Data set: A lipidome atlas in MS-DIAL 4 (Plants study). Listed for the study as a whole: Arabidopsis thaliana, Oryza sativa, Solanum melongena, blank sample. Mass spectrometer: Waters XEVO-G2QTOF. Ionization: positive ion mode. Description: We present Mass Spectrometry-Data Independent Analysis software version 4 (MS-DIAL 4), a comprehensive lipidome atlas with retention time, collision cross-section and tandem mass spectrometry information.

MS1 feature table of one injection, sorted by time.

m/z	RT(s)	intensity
824.4686	62	3.1e2
170.1287	62	1.4e3
325.2365	62	9.3e2
294.2067	62	8.0e2
601.4250	62	4.7e2
241.2168	62	3.1e2
227.1609	62	8.1e2
234.0564	62	5.3e2
226.1782	62	2.8e2
504.3171	63	1.6e3
509.2694	63	8.0e2
469.2734	63	4.7e2
213.1842	63	3.6e2
312.1975	63	2.8e2
111.0917	63	4.2e2
493.2823	63	7.4e2
199.1693	63	7.1e2
129.1003	63	4.0e2
433.3336	63	6.8e2
494.2764	63	4.8e2
241.2090	63	4.3e2
251.1829	63	3.8e2
327.2357	64	7.7e2
327.0818	64	6.9e2
118.0842	64	6.0e2
171.1489	64	8.5e2
350.1709	64	4.9e2
954.5387	64	4.0e2
190.9578	64	1.3e3
129.1035	64	4.7e2
172.9565	64	4.0e2
307.2195	64	3.9e2
182.9850	64	1.0e3
228.1946	64	3.5e2
197.0002	65	1.7e3
351.2607	65	8.9e2
327.2423	65	5.8e2
391.2808	65	8.4e2
954.5544	65	2.8e2
828.5150	65	2.8e2
